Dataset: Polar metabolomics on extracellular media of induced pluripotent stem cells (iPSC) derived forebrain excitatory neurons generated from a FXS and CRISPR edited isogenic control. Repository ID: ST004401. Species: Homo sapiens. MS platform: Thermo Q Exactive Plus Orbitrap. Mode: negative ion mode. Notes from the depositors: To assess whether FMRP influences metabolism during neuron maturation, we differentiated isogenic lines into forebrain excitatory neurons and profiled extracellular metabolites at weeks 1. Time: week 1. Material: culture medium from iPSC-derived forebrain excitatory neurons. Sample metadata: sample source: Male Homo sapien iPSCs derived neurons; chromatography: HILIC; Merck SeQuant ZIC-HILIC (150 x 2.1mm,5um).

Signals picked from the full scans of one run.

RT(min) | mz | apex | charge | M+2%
7.68 | 130.888 | 3.9e6 | 1 | 40
7.68 | 128.891 | 3.3e6 | - | -
7.68 | 162.841 | 1.9e6 | - | -
7.68 | 146.866 | 4.4e5 | - | -
7.69 | 285.046 | 1.0e6 | 1 | 4
7.71 | 164.839 | 1.9e6 | - | -
7.71 | 163.839 | 1.6e6 | - | -
7.71 | 165.836 | 1.6e6 | - | -
7.71 | 166.834 | 8.2e5 | - | -
7.71 | 167.833 | 5.5e5 | - | -
7.71 | 207.068 | 3.8e5 | - | -
7.71 | 170.832 | 2.8e5 | - | -
7.73 | 217.048 | 1.4e7 | 1 | 34
7.73 | 181.071 | 2.6e6 | 1 | -
7.73 | 280.104 | 2.0e6 | 1 | -
7.73 | 160.061 | 6.4e5 | - | -
7.78 | 195.810 | 2.7e5 | - | -
7.80 | 126.935 | 4.3e5 | - | -
7.80 | 197.807 | 3.8e5 | - | -
7.80 | 142.050 | 3.4e5 | - | -
7.86 | 369.121 | 2.8e5 | 1 | -
7.88 | 132.056 | 9.4e5 | - | -
7.88 | 176.009 | 5.7e5 | - | -
7.90 | 215.032 | 8.3e6 | 1 | 36
7.92 | 300.130 | 5.4e5 | - | -
7.92 | 113.023 | 3.7e5 | - | -
7.95 | 74.023 | 3.2e6 | - | -
7.97 | 259.091 | 2.5e6 | 1 | -
7.97 | 76.969 | 5.9e5 | - | -
7.97 | 72.008 | 5.1e5 | - | -
8.00 | 118.050 | 4.3e7 | 1 | -
8.00 | 203.028 | 3.8e5 | - | -
8.00 | 306.100 | 4.1e5 | - | -
8.02 | 298.114 | 7.0e6 | 1 | 2
8.04 | 165.040 | 6.9e5 | 1 | -
8.04 | 118.040 | 5.7e5 | - | -
8.07 | 122.035 | 5.3e5 | - | -
8.07 | 80.964 | 3.8e5 | - | -
8.09 | 132.056 | 1.3e6 | - | -
8.09 | 109.039 | 1.2e6 | - | -
8.09 | 89.023 | 1.1e6 | - | -
8.09 | 145.051 | 1.1e6 | 1 | -
8.09 | 136.051 | 4.7e5 | - | -
8.09 | 92.024 | 4.6e5 | - | -
8.09 | 120.055 | 4.2e5 | - | -
8.09 | 82.040 | 3.0e5 | - | -
8.10 | 295.103 | 2.9e5 | 1 | -
8.12 | 88.039 | 2.0e6 | - | -
8.14 | 130.050 | 2.1e6 | 1 | -
8.14 | 90.008 | 4.6e5 | - | -
8.16 | 310.115 | 5.3e5 | 1 | -
8.21 | 130.086 | 4.1e6 | - | -
8.21 | 88.039 | 2.6e6 | 1 | -
8.21 | 179.055 | 7.6e5 | 1 | -
8.21 | 101.023 | 3.9e5 | - | -
8.21 | 93.044 | 2.9e5 | - | -
8.24 | 154.061 | 1.3e7 | 1 | 1
8.24 | 367.105 | 2.6e6 | 1 | 3
8.24 | 71.012 | 3.5e5 | - | -
8.24 | 366.109 | 6.4e5 | - | -
8.26 | 131.035 | 4.5e5 | - | -
8.28 | 161.045 | 7.2e5 | 1 | 5
8.31 | 80.964 | 4.2e5 | - | -
8.33 | 325.125 | 8.6e5 | 1 | 3
8.33 | 113.023 | 8.5e5 | 1 | -
8.33 | 322.113 | 6.2e5 | 1 | 1
8.36 | 145.061 | 1.6e7 | 1 | -
8.36 | 193.035 | 7.4e6 | 1 | -
8.36 | 128.034 | 1.4e6 | - | -
8.36 | 127.050 | 1.4e6 | 1 | -
8.36 | 124.006 | 9.4e5 | 1 | -
8.36 | 313.113 | 1.1e6 | 1 | -
8.38 | 175.024 | 3.3e5 | - | -
8.40 | 132.056 | 7.3e5 | - | -
8.43 | 167.043 | 4.2e5 | 1 | -
8.45 | 89.023 | 8.2e5 | - | -
8.45 | 76.969 | 5.5e5 | - | -
8.48 | 131.045 | 8.9e5 | - | -
8.48 | 266.088 | 3.1e5 | - | -
8.48 | 487.179 | 1.6e6 | 1 | 5
8.55 | 473.163 | 3.9e5 | 1 | 4
8.57 | 341.109 | 1.7e6 | 1 | 3
8.57 | 496.179 | 9.9e5 | 1 | 5
8.60 | 404.105 | 4.7e5 | 1 | 5
8.62 | 126.935 | 3.1e5 | - | -
8.67 | 132.056 | 1.3e6 | - | -
8.67 | 118.040 | 5.3e5 | 1 | -
8.67 | 136.051 | 4.0e5 | - | -
8.72 | 446.152 | 7.5e5 | 1 | 5
8.72 | 76.969 | 5.7e5 | - | -
8.77 | 134.046 | 3.2e5 | 1 | -
8.79 | 281.087 | 1.0e6 | - | -
8.81 | 104.034 | 1.2e7 | 1 | -
8.81 | 189.012 | 4.8e5 | - | -
8.82 | 231.060 | 2.1e6 | 1 | 1
8.84 | 130.086 | 3.8e6 | - | -
8.84 | 94.979 | 2.4e6 | - | -
8.84 | 74.023 | 1.8e6 | 1 | -
8.84 | 89.023 | 7.7e5 | - | -
8.84 | 151.062 | 5.4e5 | - | -
8.84 | 126.935 | 3.5e5 | - | -
8.89 | 174.040 | 1.6e6 | 1 | -
8.89 | 118.040 | 5.5e5 | - | -
8.89 | 90.008 | 5.1e5 | - | -
8.91 | 132.056 | 1.3e6 | - | -
8.91 | 122.035 | 6.7e5 | - | -
8.91 | 91.029 | 6.5e5 | - | -
8.91 | 148.051 | 6.1e5 | - | -
8.91 | 133.051 | 5.6e5 | - | -
8.91 | 136.051 | 5.5e5 | - | -
8.91 | 120.056 | 4.6e5 | - | -
8.91 | 108.019 | 3.4e5 | - | -
8.91 | 93.008 | 3.3e5 | - | -
8.94 | 76.969 | 5.6e5 | - | -
9.01 | 136.043 | 3.1e5 | - | -
9.06 | 109.039 | 8.4e5 | - | -
9.06 | 118.050 | 4.5e5 | - | -
9.11 | 89.023 | 6.8e5 | - | -
9.13 | 112.039 | 3.6e5 | - | -
9.23 | 294.083 | 8.3e5 | 1 | 3
9.23 | 112.039 | 4.8e5 | - | -
9.25 | 109.039 | 6.1e5 | - | -
9.27 | 166.053 | 4.5e5 | - | -
9.32 | 172.957 | 4.2e5 | - | -
9.35 | 90.970 | 3.2e5 | - | -
9.40 | 109.039 | 7.8e5 | - | -
9.40 | 126.935 | 2.7e5 | - | -
9.42 | 90.970 | 3.0e5 | - | -
9.44 | 76.969 | 5.2e5 | - | -
9.47 | 118.040 | 3.7e5 | - | -
9.49 | 101.023 | 4.3e5 | - | -
9.49 | 90.008 | 2.9e5 | - | -
9.52 | 132.056 | 8.8e5 | - | -
9.52 | 85.028 | 3.1e5 | - | -
9.54 | 89.023 | 1.0e6 | - | -
9.54 | 109.039 | 8.3e5 | - | -
9.54 | 136.051 | 3.3e5 | 1 | -
9.57 | 133.013 | 5.4e5 | - | -
9.59 | 132.056 | 9.2e5 | - | -
9.64 | 85.028 | 5.1e5 | - | -
9.64 | 71.012 | 2.9e5 | - | -
9.66 | 101.023 | 7.3e5 | - | -
9.66 | 118.040 | 4.7e5 | - | -
9.66 | 90.008 | 4.4e5 | - | -
9.66 | 130.040 | 4.0e5 | 1 | -
9.66 | 157.013 | 3.8e5 | - | -
9.66 | 134.046 | 3.0e5 | - | -
9.69 | 193.035 | 4.5e7 | 1 | 1
9.69 | 133.013 | 6.9e5 | 1 | -
9.71 | 113.023 | 3.3e6 | 1 | -
9.71 | 395.064 | 2.0e6 | 1 | 3
9.71 | 131.034 | 1.9e6 | 1 | -
9.71 | 175.024 | 1.5e6 | - | -
9.71 | 103.002 | 9.4e5 | 1 | -
9.71 | 394.068 | 4.8e5 | - | -
9.71 | 163.024 | 4.7e5 | - | -
9.72 | 603.091 | 6.2e5 | - | -
9.72 | 625.086 | 3.6e5 | - | -
9.74 | 101.023 | 7.5e5 | 1 | -
9.74 | 410.063 | 4.6e5 | - | -
9.74 | 193.026 | 3.5e5 | - | -
9.74 | 71.012 | 3.0e5 | - | -
9.76 | 89.023 | 1.1e6 | 1 | -
9.76 | 387.078 | 1.1e6 | 1 | 4
9.76 | 76.969 | 4.3e5 | - | -
9.78 | 409.060 | 3.2e6 | - | -
9.78 | 130.086 | 3.1e6 | - | -
9.78 | 109.039 | 1.2e6 | - | -
9.78 | 132.056 | 1.1e6 | - | -
9.78 | 136.050 | 4.1e5 | - | -
9.81 | 91.029 | 5.4e5 | - | -
9.83 | 133.013 | 8.2e5 | - | -
9.83 | 76.969 | 4.4e5 | - | -
9.95 | 179.055 | 1.0e6 | 1 | -
10.05 | 109.039 | 1.2e6 | - | -
10.05 | 76.969 | 5.1e5 | - | -
10.05 | 136.051 | 4.7e5 | - | -
10.05 | 90.970 | 3.6e5 | - | -
10.08 | 132.056 | 1.2e6 | - | -
10.08 | 118.040 | 5.3e5 | - | -
10.12 | 83.024 | 8.0e5 | - | -
10.17 | 154.061 | 1.6e6 | - | -
10.17 | 91.029 | 5.7e5 | - | -
10.17 | 122.035 | 5.1e5 | - | -
10.17 | 166.053 | 4.9e5 | 1 | 6
10.17 | 95.024 | 2.8e5 | - | -
10.24 | 281.108 | 7.1e5 | - | -
10.24 | 76.969 | 5.5e5 | - | -
10.27 | 89.023 | 6.3e5 | - | -
10.27 | 134.046 | 3.3e5 | 1 | -
10.29 | 172.957 | 3.1e5 | - | -
10.32 | 109.039 | 1.1e6 | - | -
10.36 | 263.097 | 6.7e5 | - | -
10.39 | 89.023 | 6.2e5 | 1 | -
10.49 | 76.969 | 4.8e5 | - | -
10.56 | 89.023 | 6.1e5 | - | -
10.58 | 120.056 | 3.8e5 | - | -
10.66 | 109.039 | 1.1e6 | - | -
10.66 | 148.051 | 5.1e5 | 1 | -
10.66 | 76.969 | 4.8e5 | - | -
